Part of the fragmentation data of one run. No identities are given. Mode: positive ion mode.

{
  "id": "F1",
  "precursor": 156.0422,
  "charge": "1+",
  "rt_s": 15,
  "mz_values": [74.0965, 75.0998, 96.9216, 96.9685, 98.9188, 110.0712, 112.0522, 130.0629, 131.0664, 156.0419],
  "intensity_values": [18.0, 1.0, 1.1, 1.7, 1.1, 3.6, 1.8, 12.6, 0.6, 100.0]
}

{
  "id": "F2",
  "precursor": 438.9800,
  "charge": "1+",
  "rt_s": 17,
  "mz_values": [62.9820, 80.9479, 82.9449, 96.9217, 98.9188, 104.1068, 112.8956, 114.8931, 135.0028, 191.0403, 199.9906, 207.0137, 255.0323, 381.0242, 382.0233, 403.0074, 404.0104],
  "intensity_values": [3.5, 14.4, 3.4, 2.9, 4.2, 2.0, 12.2, 5.3, 3.3, 2.1, 5.2, 3.1, 2.0, 14.6, 2.0, 100.0, 11.0]
}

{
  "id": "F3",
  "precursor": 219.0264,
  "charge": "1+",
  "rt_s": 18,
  "mz_values": [62.9820, 72.0810, 80.9479, 82.9449, 83.0218, 84.9595, 85.0284, 87.9771, 90.9765, 98.9189, 104.1069, 144.1019, 145.1055, 150.9761, 159.0506, 160.0344, 162.0499, 172.9521, 177.0609, 190.9623, 203.0545, 219.0267],
  "intensity_values": [2.1, 2.8, 12.1, 100.0, 2.4, 2.2, 10.0, 2.3, 39.0, 3.0, 2.3, 99.9, 9.3, 2.6, 6.9, 7.9, 67.6, 5.5, 10.6, 2.4, 5.3, 6.6]
}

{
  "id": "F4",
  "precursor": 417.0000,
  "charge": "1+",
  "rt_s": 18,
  "mz_values": [62.9820, 96.9217, 112.8956, 199.9907, 255.0322, 269.0476, 323.0195, 337.0349, 353.0307, 359.0435, 381.0254, 382.0284],
  "intensity_values": [3.7, 4.1, 2.9, 27.5, 9.1, 4.7, 6.5, 5.8, 2.3, 8.0, 100.0, 11.4]
}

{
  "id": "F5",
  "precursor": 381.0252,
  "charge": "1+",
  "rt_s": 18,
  "mz_values": [62.9820, 80.9479, 82.9449, 96.9217, 112.8957, 132.0032, 135.0029, 150.9768, 162.0500, 164.9300, 171.9954, 191.0401, 199.9907, 203.0526, 207.0143, 255.0322, 269.0472, 309.0396, 323.0193, 337.0352, 353.0307, 381.0251],
  "intensity_values": [11.1, 22.4, 15.1, 6.5, 5.0, 4.8, 14.9, 5.3, 6.1, 15.4, 3.4, 7.0, 58.6, 95.1, 8.3, 19.4, 5.2, 3.0, 13.3, 10.1, 4.5, 100.0]
}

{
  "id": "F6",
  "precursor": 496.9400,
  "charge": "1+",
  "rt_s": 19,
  "mz_values": [80.9479, 82.9449, 96.9217, 112.8968, 114.8943, 135.0028, 150.9786, 164.9321, 191.0429, 199.9903, 203.0527, 207.0139, 287.0588, 323.0250, 331.0444, 353.0358, 381.0231, 402.9341, 403.0071, 404.0096, 460.9660, 462.9727],
  "intensity_values": [16.7, 7.1, 7.0, 7.0, 3.1, 11.6, 5.8, 3.0, 4.9, 5.8, 5.6, 4.9, 3.2, 3.0, 6.5, 6.1, 24.6, 3.1, 100.0, 8.9, 25.4, 4.6]
}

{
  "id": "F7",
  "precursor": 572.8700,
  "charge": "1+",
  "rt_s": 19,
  "mz_values": [96.9217, 98.9190, 104.1068, 112.8955, 114.8932, 135.0044, 150.9766, 162.0521, 199.9905, 221.0184, 280.0910, 315.0838, 337.0622, 353.0330, 359.0434, 381.0251, 382.0352, 396.9930, 403.0079, 418.9809, 476.9504, 478.9356],
  "intensity_values": [24.2, 14.2, 10.4, 29.0, 12.5, 11.1, 10.8, 8.2, 18.4, 10.5, 15.5, 9.1, 19.9, 9.8, 18.4, 100.0, 10.4, 12.4, 31.6, 31.1, 15.4, 14.4]
}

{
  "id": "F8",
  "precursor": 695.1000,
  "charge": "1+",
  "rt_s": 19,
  "mz_values": [104.1079, 112.8956, 114.8930, 132.0034, 138.0542, 199.9902, 203.0556, 203.0796, 204.0242, 269.0476, 279.0555, 287.0582, 301.0366, 315.0795, 316.0830, 337.0609, 338.0648, 359.0432, 360.0468, 403.0072, 404.0127, 695.0971],
  "intensity_values": [3.4, 10.5, 5.6, 3.8, 4.0, 9.7, 3.6, 4.9, 14.4, 23.4, 5.3, 10.3, 5.0, 48.4, 7.1, 64.2, 7.3, 100.0, 13.3, 22.2, 3.8, 13.5]
}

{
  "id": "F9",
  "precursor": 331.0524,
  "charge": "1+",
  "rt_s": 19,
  "mz_values": [56.9652, 80.9486, 82.9456, 125.1087, 149.0703, 150.9787, 164.0253, 164.9301, 181.0647, 199.0752, 201.0580, 211.0688, 217.0892, 225.0544, 243.0646, 261.0752, 269.0438, 287.0539, 287.1256, 288.0569, 305.0646, 331.0526],
  "intensity_values": [4.6, 1.2, 1.3, 1.7, 1.8, 1.3, 1.6, 3.4, 2.6, 4.2, 1.2, 4.9, 1.5, 10.4, 11.4, 2.4, 5.1, 15.5, 2.4, 1.8, 5.5, 100.0]
}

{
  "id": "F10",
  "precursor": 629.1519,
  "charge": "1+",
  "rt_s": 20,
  "mz_values": [203.0766, 204.0242, 247.0660, 279.0553, 315.0786, 337.0609, 338.0642],
  "intensity_values": [3.0, 6.5, 2.4, 3.6, 15.7, 100.0, 13.5]
}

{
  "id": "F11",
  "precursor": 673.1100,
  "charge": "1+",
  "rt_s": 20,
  "mz_values": [132.0033, 199.9905, 203.0769, 204.0242, 221.0867, 247.0658, 255.0320, 279.0555, 315.0788, 316.0825, 337.0612, 338.0645, 359.0438, 381.0252, 382.0273, 673.1167],
  "intensity_values": [2.8, 7.7, 3.8, 8.7, 2.4, 3.3, 2.2, 4.4, 66.5, 7.9, 100.0, 13.8, 3.9, 39.2, 5.1, 4.5]
}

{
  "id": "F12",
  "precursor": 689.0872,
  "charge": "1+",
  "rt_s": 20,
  "mz_values": [182.0421, 219.9973, 257.0737, 263.0397, 315.0786, 316.0827, 331.0521, 337.0605, 353.0352, 354.0382, 355.0351, 375.0160, 396.9981, 398.0011, 689.0867],
  "intensity_values": [3.9, 2.3, 2.6, 2.8, 93.8, 9.9, 6.6, 9.5, 100.0, 13.7, 6.8, 2.4, 29.5, 3.7, 3.5]
}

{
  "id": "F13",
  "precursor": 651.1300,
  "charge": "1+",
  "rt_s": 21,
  "mz_values": [182.0421, 199.9904, 269.0475, 287.0577, 315.0787, 316.0822, 359.0431, 360.0465],
  "intensity_values": [2.7, 2.4, 7.4, 2.9, 100.0, 13.5, 53.7, 6.8]
}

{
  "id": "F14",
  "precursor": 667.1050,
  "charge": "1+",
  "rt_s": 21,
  "mz_values": [285.0264, 315.0437, 315.0785, 316.0825, 331.0524, 353.0349, 375.0146, 376.0179, 377.0157],
  "intensity_values": [2.2, 2.5, 52.0, 5.5, 14.5, 3.8, 100.0, 13.3, 4.5]
}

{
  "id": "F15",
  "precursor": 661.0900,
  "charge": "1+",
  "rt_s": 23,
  "mz_values": [258.1366, 276.1479, 315.0786, 316.0818, 316.1389, 317.0881, 369.0024, 370.0120],
  "intensity_values": [2.1, 6.8, 100.0, 21.1, 2.4, 2.2, 19.7, 2.3]
}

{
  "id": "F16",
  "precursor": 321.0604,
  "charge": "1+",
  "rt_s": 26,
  "mz_values": [62.9824, 80.9487, 82.9457, 114.0670, 125.0180, 142.9394, 142.9499, 149.0201, 156.9356, 160.0622, 174.9460, 177.0089, 188.0546, 189.0196, 203.0556, 210.0528, 219.0588, 221.0356, 222.0462, 240.0577, 278.1353, 321.0616],
  "intensity_values": [7.1, 27.1, 23.2, 7.8, 18.5, 22.7, 100.0, 18.2, 10.6, 7.0, 8.2, 6.8, 47.0, 20.3, 21.6, 9.8, 32.6, 9.9, 18.0, 7.6, 8.6, 39.5]
}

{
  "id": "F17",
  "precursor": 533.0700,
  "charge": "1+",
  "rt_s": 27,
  "mz_values": [106.0511, 196.9764, 207.9931, 210.0529, 222.0434, 222.9551, 236.9704, 239.0119, 240.0566, 251.9841, 264.9877, 265.9928, 280.0155, 281.9922, 282.9984, 324.0006, 325.0092, 353.0332, 367.9926, 369.0041, 369.1190, 370.1205],
  "intensity_values": [3.1, 4.2, 3.6, 15.2, 16.1, 5.0, 3.9, 9.8, 4.3, 10.2, 48.7, 4.8, 13.1, 4.3, 3.4, 100.0, 15.4, 11.2, 32.1, 14.4, 26.8, 4.5]
}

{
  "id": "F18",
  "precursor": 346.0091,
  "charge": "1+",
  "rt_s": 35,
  "mz_values": [70.0662, 90.9487, 99.0929, 112.1011, 114.9368, 116.9524, 130.9684, 132.9477, 157.0082, 162.0112, 172.0322, 174.0116, 186.0484, 212.0280, 217.0308, 230.0024, 243.0105, 258.0296, 261.0215, 302.0248, 303.0285, 346.0093],
  "intensity_values": [16.9, 5.1, 8.7, 100.0, 8.7, 5.9, 6.2, 9.3, 6.5, 10.3, 13.2, 9.6, 8.5, 5.5, 17.5, 9.3, 10.2, 6.2, 5.3, 47.7, 9.6, 9.0]
}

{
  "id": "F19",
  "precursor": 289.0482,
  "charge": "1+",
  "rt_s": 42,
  "mz_values": [56.9656, 84.9603, 174.0247, 192.0332, 206.0504, 215.0498, 217.0652, 233.0617, 235.0790, 243.0478, 249.0625, 261.0279, 261.0540, 262.0575, 279.0362, 279.0643, 280.0723],
  "intensity_values": [5.7, 5.2, 6.0, 10.6, 3.5, 8.2, 19.2, 2.2, 10.3, 5.9, 2.4, 4.4, 100.0, 15.3, 2.4, 41.4, 7.5]
}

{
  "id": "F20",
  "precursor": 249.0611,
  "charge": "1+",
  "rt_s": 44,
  "mz_values": [116.0719, 117.9886, 120.0822, 132.0818, 146.0619, 176.0727, 185.9299, 188.0708, 203.9415, 208.9436, 226.9546, 230.1408, 249.0607],
  "intensity_values": [4.4, 2.4, 1.6, 1.8, 4.7, 1.3, 2.2, 10.3, 12.0, 9.7, 20.0, 2.2, 100.0]
}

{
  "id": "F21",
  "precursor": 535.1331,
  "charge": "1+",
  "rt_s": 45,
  "mz_values": [146.0610, 188.0707, 199.1377, 201.0579, 205.0995, 225.0554, 243.0646, 249.0616, 269.0470, 287.0548, 305.0695, 331.0445, 332.0536, 349.0578, 495.3682],
  "intensity_values": [4.2, 31.6, 4.4, 5.6, 4.2, 13.0, 28.8, 4.3, 8.0, 32.8, 18.8, 100.0, 15.8, 4.8, 4.1]
}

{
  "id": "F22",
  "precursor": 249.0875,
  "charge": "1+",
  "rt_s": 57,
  "mz_values": [56.9656, 74.0200, 74.0244, 118.0661, 132.0825, 136.0747, 144.0816, 146.0601, 159.0936, 161.0504, 170.0618, 176.0731, 185.9304, 188.0707, 189.0765, 203.9382, 205.0993, 208.9469, 226.9538, 227.9573, 230.1406, 232.0634],
  "intensity_values": [4.9, 3.6, 18.1, 3.0, 5.0, 4.4, 4.7, 35.6, 11.4, 13.9, 3.6, 21.1, 11.3, 100.0, 17.5, 38.4, 4.4, 32.8, 60.9, 3.7, 3.1, 9.8]
}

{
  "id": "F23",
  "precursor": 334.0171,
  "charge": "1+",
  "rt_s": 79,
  "mz_values": [142.9895, 178.0200, 180.0349, 196.0303, 198.0459, 206.0134, 224.0228, 242.0357, 269.9781, 287.9844, 288.9883, 305.9953],
  "intensity_values": [6.8, 14.8, 13.6, 15.7, 21.4, 12.2, 92.3, 14.7, 6.8, 100.0, 10.3, 51.1]
}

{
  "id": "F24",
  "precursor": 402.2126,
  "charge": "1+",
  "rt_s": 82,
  "mz_values": [64.0272, 81.0708, 104.1405, 123.1182, 145.0511, 202.1075, 224.0324, 228.1283, 324.0085, 402.2113],
  "intensity_values": [4.1, 5.5, 4.5, 23.5, 8.6, 100.0, 28.6, 4.5, 4.7, 34.8]
}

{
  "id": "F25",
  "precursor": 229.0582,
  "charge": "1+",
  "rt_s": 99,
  "mz_values": [61.8933, 62.9040, 72.0456, 84.9602, 86.0607, 96.8602, 128.9519, 146.9618, 163.9423, 172.0076, 179.0251, 181.0977, 211.1259, 212.1291, 225.7906, 229.0618],
  "intensity_values": [5.2, 5.9, 6.1, 7.3, 7.1, 7.8, 25.0, 8.6, 31.3, 9.4, 26.3, 70.8, 96.9, 22.4, 6.0, 100.0]
}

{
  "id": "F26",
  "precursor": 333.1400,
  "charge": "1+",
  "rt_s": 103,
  "mz_values": [55.8952, 59.8910, 84.0450, 130.0513, 144.0829, 146.0601, 147.8801, 157.0771, 159.0925, 188.0707, 189.0762, 205.1003, 225.1055, 271.1159, 287.1394, 315.1328, 316.1411, 317.1151, 333.1449],
  "intensity_values": [2.4, 2.6, 6.1, 4.3, 3.3, 22.2, 3.1, 6.4, 9.5, 100.0, 11.1, 21.1, 4.0, 3.0, 20.2, 57.1, 12.9, 4.0, 20.2]
}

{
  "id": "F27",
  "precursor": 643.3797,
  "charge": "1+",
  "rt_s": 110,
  "mz_values": [84.0814, 102.0912, 123.1183, 128.1076, 202.1093, 260.1151, 385.2772, 634.5508, 643.3875],
  "intensity_values": [13.2, 100.0, 14.5, 3.9, 4.4, 12.5, 6.9, 4.0, 17.4]
}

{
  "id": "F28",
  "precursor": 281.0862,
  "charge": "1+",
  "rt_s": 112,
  "mz_values": [68.0498, 92.0493, 93.0524, 95.0600, 108.0443, 109.0477, 110.0600, 122.0712, 124.0869, 125.0907, 156.0112, 157.0148, 158.0066, 159.0104, 176.0177, 204.0437, 205.0468, 206.0389, 207.0423, 213.1136, 214.1167, 281.0863],
  "intensity_values": [3.7, 19.9, 7.1, 3.0, 42.1, 17.1, 3.4, 6.6, 83.7, 32.8, 24.8, 26.8, 40.9, 3.4, 2.3, 60.3, 69.5, 100.0, 7.8, 8.5, 8.4, 81.9]
}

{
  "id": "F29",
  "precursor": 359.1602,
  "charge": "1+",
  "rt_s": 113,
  "mz_values": [80.9485, 215.1428, 222.0924, 225.1063, 236.1099, 254.1199, 264.1039, 266.1176, 267.1188, 268.0986, 268.1228, 282.1117, 283.1143, 285.1226, 286.1305, 296.0970, 296.1316, 310.1112, 323.0569, 324.1251, 342.1031, 359.1596],
  "intensity_values": [2.1, 2.2, 2.2, 2.2, 3.0, 3.7, 5.9, 14.5, 17.4, 3.6, 2.3, 100.0, 17.6, 22.5, 6.4, 2.8, 8.7, 6.6, 2.1, 4.4, 6.5, 15.7]
}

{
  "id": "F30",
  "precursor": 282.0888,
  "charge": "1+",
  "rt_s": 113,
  "mz_values": [68.0497, 92.0493, 93.0524, 108.0443, 109.0477, 110.0597, 122.0712, 124.0870, 125.0906, 126.0943, 157.0148, 158.0066, 159.0102, 176.0173, 204.0437, 205.0470, 206.0388, 207.0425, 208.0423, 213.1133, 214.1164, 282.0892],
  "intensity_values": [3.3, 11.9, 3.7, 28.3, 8.5, 3.6, 5.0, 63.7, 19.3, 3.0, 5.7, 42.2, 11.3, 2.8, 7.8, 12.1, 100.0, 25.3, 3.1, 7.1, 3.8, 44.4]
}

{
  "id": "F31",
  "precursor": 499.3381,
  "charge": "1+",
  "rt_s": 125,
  "mz_values": [81.0705, 100.0755, 102.0913, 103.0955, 130.0515, 198.1489, 199.1546, 499.3377],
  "intensity_values": [2.7, 23.7, 65.0, 3.3, 2.1, 100.0, 13.0, 33.9]
}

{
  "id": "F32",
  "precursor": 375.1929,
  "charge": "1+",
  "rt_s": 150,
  "mz_values": [91.9263, 127.1695, 130.0667, 146.0612, 156.1913, 174.0569, 187.0896, 197.0733, 199.0894, 215.0819, 215.1217, 216.0879, 233.0944, 243.0757, 259.1110, 260.1157, 261.0611, 261.0865, 262.0938, 282.7413, 361.0914, 375.1974],
  "intensity_values": [3.2, 2.6, 3.0, 3.5, 2.6, 3.9, 13.1, 9.6, 13.2, 26.2, 3.1, 3.1, 2.7, 20.1, 11.6, 2.6, 3.9, 100.0, 17.4, 2.8, 3.0, 16.4]
}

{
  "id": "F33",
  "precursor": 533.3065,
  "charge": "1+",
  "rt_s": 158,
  "mz_values": [62.0609, 84.0815, 102.0926, 103.0957, 123.1185, 128.1082, 184.1719, 218.2062, 323.1466, 361.0386, 369.9874, 411.1164],
  "intensity_values": [3.5, 3.1, 100.0, 4.5, 13.8, 2.8, 3.4, 2.2, 2.9, 2.3, 2.2, 2.6]
}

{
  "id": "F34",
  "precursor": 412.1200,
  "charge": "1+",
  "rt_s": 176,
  "mz_values": [86.0970, 237.1871, 278.2491, 313.0882, 331.1023, 337.2092, 339.0714, 342.0557, 345.0885, 357.0756, 358.0851, 371.1010, 375.0887, 389.1035, 390.1059],
  "intensity_values": [7.7, 13.0, 5.9, 20.5, 35.4, 7.1, 28.4, 6.8, 8.4, 100.0, 24.4, 8.3, 7.3, 45.5, 7.1]
}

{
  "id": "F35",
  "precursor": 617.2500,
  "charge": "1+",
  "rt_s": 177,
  "mz_values": [226.1219, 255.1167, 299.1378, 300.1456, 301.1220, 469.2290, 603.8470],
  "intensity_values": [5.5, 26.2, 100.0, 20.5, 22.3, 5.1, 6.1]
}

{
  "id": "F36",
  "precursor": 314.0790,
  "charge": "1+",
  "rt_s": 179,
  "mz_values": [68.0497, 92.0494, 93.0523, 108.0443, 109.0479, 110.0599, 154.0607, 155.0691, 156.0114, 156.0767, 157.0150, 157.0806, 158.0067, 158.0817, 159.0100, 220.0178, 227.1184, 230.0797, 245.1028, 246.1059, 247.1082, 314.0792],
  "intensity_values": [5.0, 19.4, 4.1, 50.0, 9.9, 3.8, 3.7, 6.7, 12.0, 100.0, 9.8, 23.7, 77.1, 11.6, 11.7, 13.9, 3.9, 3.9, 21.5, 7.3, 6.5, 48.3]
}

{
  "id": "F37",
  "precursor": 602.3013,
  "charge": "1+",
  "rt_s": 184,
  "mz_values": [68.0434, 91.0365, 107.9268, 119.8419, 126.0564, 133.1022, 138.0550, 144.0670, 168.0676, 186.0789, 204.0868, 252.7282, 256.8139, 370.4383, 549.2785],
  "intensity_values": [5.7, 4.6, 5.6, 5.4, 37.6, 6.0, 100.0, 21.7, 27.5, 35.4, 60.7, 5.8, 6.9, 6.3, 5.5]
}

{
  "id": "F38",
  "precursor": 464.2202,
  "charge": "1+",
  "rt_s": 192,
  "mz_values": [56.0783, 81.0705, 84.0814, 98.0810, 137.0611, 141.0202, 203.0707, 204.0766, 237.0491, 253.1948, 271.2085, 285.1228, 288.1589, 288.9391, 289.1682, 297.0920, 297.1225, 298.1276, 368.0446, 441.2759, 447.2455, 464.2175],
  "intensity_values": [2.1, 2.9, 2.4, 2.4, 3.5, 2.6, 23.4, 2.9, 2.4, 21.7, 10.6, 2.6, 40.8, 2.4, 3.7, 5.3, 100.0, 18.7, 2.4, 2.7, 11.7, 98.7]
}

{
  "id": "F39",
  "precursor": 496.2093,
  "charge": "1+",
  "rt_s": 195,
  "mz_values": [89.0602, 136.0769, 152.0717, 166.0887, 184.0746, 193.1858, 194.0843, 225.0814, 226.0890, 228.0921, 243.1122, 244.1194, 255.1128, 267.0919, 284.1181, 285.1223, 286.1299, 301.1184, 303.1325, 304.1358, 315.1374],
  "intensity_values": [2.4, 3.4, 3.3, 26.3, 2.8, 2.4, 10.3, 12.3, 11.0, 8.7, 55.6, 10.4, 31.4, 3.2, 2.8, 84.4, 9.2, 24.1, 100.0, 23.7, 2.3]
}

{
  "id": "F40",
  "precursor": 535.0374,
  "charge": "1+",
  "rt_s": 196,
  "mz_values": [89.0604, 107.0269, 142.0698, 144.0858, 183.9538, 187.0668, 188.0741, 189.0793, 201.9638, 243.3077, 278.9931, 293.9624, 301.9792, 302.9875, 303.9941, 348.9757, 349.9832],
  "intensity_values": [3.3, 3.9, 7.4, 13.8, 4.0, 3.6, 100.0, 12.8, 4.1, 3.3, 3.7, 16.7, 23.4, 75.7, 11.8, 40.2, 4.7]
}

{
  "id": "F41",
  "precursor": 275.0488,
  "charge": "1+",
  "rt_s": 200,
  "mz_values": [86.0065, 99.9880, 117.9989, 132.0119, 144.0445, 145.0499, 168.9921, 199.9298, 206.9812, 211.9279, 211.9865, 229.9383, 229.9967, 234.9522, 252.9534, 275.0514],
  "intensity_values": [3.5, 10.9, 9.7, 18.1, 100.0, 8.5, 5.1, 2.5, 3.2, 11.2, 2.8, 9.8, 3.5, 2.1, 2.8, 9.7]
}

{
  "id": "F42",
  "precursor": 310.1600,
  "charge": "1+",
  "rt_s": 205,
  "mz_values": [57.0706, 58.0660, 73.0289, 75.0870, 81.0705, 99.0362, 108.0449, 109.0650, 114.0560, 123.1182, 125.0975, 156.0133, 156.0771, 232.1368, 278.1377, 279.1468, 286.9251, 287.9215, 288.9255],
  "intensity_values": [3.1, 3.5, 4.0, 2.5, 3.5, 2.6, 5.1, 3.2, 3.0, 4.2, 2.8, 20.8, 21.3, 12.3, 100.0, 16.0, 19.5, 3.8, 4.5]
}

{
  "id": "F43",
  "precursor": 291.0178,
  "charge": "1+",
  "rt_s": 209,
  "mz_values": [55.9348, 105.0710, 114.0557, 132.0657, 133.0649, 134.0699, 160.0603, 167.9881, 183.0112, 194.0029, 201.0242, 209.9978, 223.9800, 224.0164, 224.0410, 225.0462, 228.0115, 237.9936, 243.0574, 268.0020, 269.0095, 286.0124],
  "intensity_values": [19.2, 5.3, 2.3, 29.6, 100.0, 12.9, 51.9, 2.2, 14.9, 10.4, 2.3, 13.9, 9.6, 11.8, 8.1, 8.3, 11.2, 2.3, 4.7, 34.8, 5.3, 14.0]
}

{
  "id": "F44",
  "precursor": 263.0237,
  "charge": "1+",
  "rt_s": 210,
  "mz_values": [55.9352, 105.0703, 109.0662, 122.0740, 125.0035, 130.0509, 132.1031, 133.0666, 134.0695, 147.9201, 179.0170, 194.9758, 196.0213, 197.0233, 209.9971, 212.9870, 214.0312, 219.1781, 228.0109, 240.0085, 258.0224],
  "intensity_values": [34.5, 7.7, 6.4, 27.6, 6.4, 7.4, 9.0, 100.0, 5.9, 7.5, 6.1, 8.9, 99.6, 6.5, 69.4, 23.2, 7.7, 27.5, 13.9, 54.0, 64.0]
}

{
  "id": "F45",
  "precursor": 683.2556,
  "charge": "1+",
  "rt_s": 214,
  "mz_values": [148.0777, 162.0934, 172.0757, 187.0889, 188.0710, 190.0863, 191.0845, 199.0867, 205.0970, 215.0814, 231.1122, 233.0956, 271.1070, 299.1033, 315.1013, 315.1375, 316.1057, 317.1124, 333.1434, 461.1554, 511.1992, 529.2192],
  "intensity_values": [38.1, 24.6, 36.4, 18.8, 37.1, 87.2, 33.0, 20.1, 26.1, 23.5, 25.7, 18.1, 31.3, 25.6, 100.0, 29.0, 17.7, 49.4, 84.0, 35.1, 32.5, 17.5]
}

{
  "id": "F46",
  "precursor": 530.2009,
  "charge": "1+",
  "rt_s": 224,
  "mz_values": [56.9652, 136.9236, 154.9321, 172.9427, 190.9533, 195.9588, 213.9692, 327.1628, 345.1734, 363.1837, 407.1194, 408.1227, 425.1303, 426.1331, 427.1399, 443.1409, 444.1442, 445.1399, 448.1480, 466.1576, 484.1675],
  "intensity_values": [2.8, 3.5, 12.4, 41.7, 33.4, 28.5, 24.2, 7.1, 7.4, 7.6, 12.2, 3.5, 34.7, 9.5, 2.0, 100.0, 26.0, 6.5, 3.4, 4.4, 3.9]
}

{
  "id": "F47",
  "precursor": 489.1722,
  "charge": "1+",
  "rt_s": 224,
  "mz_values": [84.0811, 121.0756, 123.0429, 123.1176, 172.9430, 190.9563, 195.9608, 202.1091, 213.9731, 327.1655, 345.1791, 363.1869, 371.3606, 393.4650, 407.1270, 425.1310, 426.1376, 443.1412, 444.1432],
  "intensity_values": [3.6, 3.5, 5.1, 5.3, 24.0, 20.8, 10.8, 3.4, 4.8, 4.5, 13.6, 6.7, 3.3, 3.4, 15.7, 41.7, 5.4, 100.0, 24.7]
}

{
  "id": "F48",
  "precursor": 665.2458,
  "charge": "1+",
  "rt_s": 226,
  "mz_values": [101.0233, 162.0548, 172.0762, 187.0863, 188.0706, 205.0973, 215.0811, 232.0839, 233.0915, 234.0989, 269.0916, 291.0968, 315.1009, 315.1382, 316.1046, 316.1418, 333.1071, 341.1128, 425.1331, 443.1454, 511.1988, 529.2066],
  "intensity_values": [17.7, 12.3, 17.8, 17.4, 76.3, 25.6, 11.0, 16.0, 52.4, 9.9, 17.0, 13.2, 93.7, 100.0, 18.6, 21.7, 26.6, 15.6, 12.2, 38.0, 13.9, 10.9]
}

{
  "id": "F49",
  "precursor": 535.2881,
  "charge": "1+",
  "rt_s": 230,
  "mz_values": [89.0603, 164.9228, 172.9444, 190.9554, 194.9480, 195.9609, 199.0230, 199.9543, 213.9708, 217.9638, 359.2553, 360.2588, 361.2359, 445.1615, 447.1602],
  "intensity_values": [3.8, 2.4, 4.3, 2.9, 4.1, 4.3, 3.8, 3.1, 4.1, 2.3, 100.0, 20.8, 4.4, 2.5, 2.7]
}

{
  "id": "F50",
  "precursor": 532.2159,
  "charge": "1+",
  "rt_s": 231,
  "mz_values": [56.9655, 89.0603, 136.9234, 154.9318, 172.9427, 190.9532, 195.9588, 208.9659, 213.9691, 218.9762, 258.2330, 347.1949, 365.2063, 409.1434, 427.1459, 428.1571, 445.1563, 446.1602, 447.1670, 468.1800, 486.1832, 487.1991],
  "intensity_values": [4.7, 5.7, 6.4, 26.8, 100.0, 80.6, 93.7, 6.6, 78.5, 2.6, 2.7, 9.1, 2.6, 9.1, 35.0, 9.4, 81.8, 19.7, 3.7, 6.1, 23.0, 7.2]
}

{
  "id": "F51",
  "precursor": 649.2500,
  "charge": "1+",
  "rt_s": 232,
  "mz_values": [61.8912, 84.0815, 176.1012, 192.8703, 255.1151, 264.2706, 299.1381, 300.1471, 301.1209, 427.1551, 472.3081],
  "intensity_values": [3.0, 3.1, 3.4, 3.9, 6.6, 12.8, 100.0, 18.8, 6.1, 8.0, 5.4]
}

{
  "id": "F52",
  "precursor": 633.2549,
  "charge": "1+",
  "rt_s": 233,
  "mz_values": [148.0777, 190.0873, 207.1150, 229.0986, 299.1063, 299.1380, 300.1416, 317.1161, 327.1359, 411.1630, 427.1560, 429.1661, 615.2512],
  "intensity_values": [2.1, 2.3, 2.1, 2.0, 7.2, 100.0, 22.5, 2.4, 2.9, 5.0, 5.2, 15.2, 2.3]
}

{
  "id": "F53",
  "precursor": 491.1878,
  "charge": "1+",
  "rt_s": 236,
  "mz_values": [81.0702, 123.1184, 123.9759, 154.9339, 172.9426, 190.9382, 190.9530, 195.9614, 213.9691, 255.2134, 329.1817, 347.1935, 365.2031, 405.5001, 427.1539, 428.1518, 445.1569, 446.1612, 447.1656, 452.3272],
  "intensity_values": [5.2, 3.3, 3.4, 14.5, 47.6, 6.9, 44.4, 29.1, 26.1, 5.1, 6.2, 21.5, 10.2, 3.8, 25.0, 7.8, 100.0, 26.6, 5.4, 4.1]
}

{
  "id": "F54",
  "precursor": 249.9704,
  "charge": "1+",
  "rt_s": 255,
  "mz_values": [81.0704, 95.0861, 107.0863, 109.1020, 119.0865, 121.1019, 135.0819, 177.0941, 185.9276, 187.1504, 203.9383, 204.1413, 204.9403, 205.1609, 208.9435, 209.9449, 226.9337, 226.9540, 227.9582, 233.1553],
  "intensity_values": [3.3, 3.0, 2.0, 2.3, 2.2, 2.1, 2.9, 2.2, 20.0, 2.7, 63.6, 2.1, 2.4, 6.1, 59.2, 2.6, 6.3, 100.0, 11.6, 3.6]
}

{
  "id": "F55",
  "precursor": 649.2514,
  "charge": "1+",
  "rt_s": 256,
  "mz_values": [81.9005, 86.0967, 91.9285, 184.0748, 188.0732, 255.1132, 264.2722, 275.3100, 299.1379, 300.1470, 301.1194, 315.1001, 316.1029, 332.7142, 347.3536, 517.6266, 541.2147, 553.6371],
  "intensity_values": [3.6, 3.3, 3.8, 5.6, 17.0, 5.8, 6.5, 4.0, 100.0, 20.6, 4.1, 6.1, 4.4, 3.5, 3.7, 3.9, 4.0, 4.0]
}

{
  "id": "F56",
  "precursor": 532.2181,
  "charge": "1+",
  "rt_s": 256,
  "mz_values": [56.9655, 125.8686, 127.0785, 154.9341, 161.1344, 172.9428, 179.8151, 184.0734, 190.9535, 195.1149, 195.9588, 213.9724, 347.1942, 365.2027, 409.1577, 427.1540, 445.1648, 452.4265, 473.7825, 486.1901, 489.0584],
  "intensity_values": [5.7, 5.7, 7.7, 28.0, 7.1, 89.3, 8.4, 56.8, 100.0, 6.8, 84.8, 88.5, 8.6, 13.4, 6.4, 37.5, 49.1, 8.8, 7.5, 11.4, 6.9]
}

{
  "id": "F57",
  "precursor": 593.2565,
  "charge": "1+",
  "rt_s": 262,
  "mz_values": [81.0706, 124.0771, 180.1018, 181.1074, 229.9676, 247.9775, 303.1688, 304.1770, 410.2786, 428.2836, 446.3010, 454.2632, 455.2649, 472.2736, 473.2772, 474.2839, 490.2932, 552.2298, 553.2354, 570.2426, 571.2549],
  "intensity_values": [2.9, 5.9, 100.0, 2.5, 20.6, 3.0, 28.3, 2.0, 2.2, 9.0, 4.8, 49.3, 16.7, 92.5, 26.6, 4.3, 7.9, 36.6, 13.3, 9.6, 2.9]
}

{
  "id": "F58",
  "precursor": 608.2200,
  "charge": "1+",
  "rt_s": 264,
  "mz_values": [50.9713, 133.0869, 134.1773, 186.0236, 244.9319, 356.0740, 423.2271, 424.2347, 425.2443, 426.2506, 461.2676, 467.2165, 468.2195, 469.2283, 470.2318, 474.4987, 487.2392, 488.2455, 528.2772, 591.5640, 599.6818],
  "intensity_values": [4.5, 5.9, 5.4, 8.3, 6.3, 7.2, 9.4, 10.1, 24.2, 10.0, 31.8, 9.7, 8.2, 71.0, 49.8, 6.4, 100.0, 54.7, 8.4, 6.3, 7.8]
}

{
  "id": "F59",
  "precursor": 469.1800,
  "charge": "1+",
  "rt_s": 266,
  "mz_values": [74.0330, 81.0704, 84.0814, 107.0860, 123.1178, 135.1183, 160.0604, 197.0268, 240.2700, 469.1833],
  "intensity_values": [4.9, 11.2, 8.5, 5.4, 6.8, 7.2, 6.4, 5.4, 5.3, 100.0]
}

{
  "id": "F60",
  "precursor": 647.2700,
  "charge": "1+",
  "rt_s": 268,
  "mz_values": [57.9317, 59.0747, 62.0021, 70.0282, 125.8306, 184.0751, 190.0882, 210.2165, 218.1355, 264.2732, 271.1092, 292.7382, 299.1081, 299.1382, 300.1472, 608.0296, 627.2208],
  "intensity_values": [4.8, 4.2, 5.1, 5.0, 4.9, 5.6, 8.0, 5.3, 5.6, 8.4, 5.7, 6.6, 12.0, 100.0, 23.3, 5.9, 6.5]
}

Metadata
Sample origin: Homo sapiens
Acquired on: Q Exactive
Preparation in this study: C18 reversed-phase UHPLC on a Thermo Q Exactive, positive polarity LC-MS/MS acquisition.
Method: C18 RP-UHPLC, positive mode, Q Exactive
Material: blood plasma
Data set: ONR HumanStudy
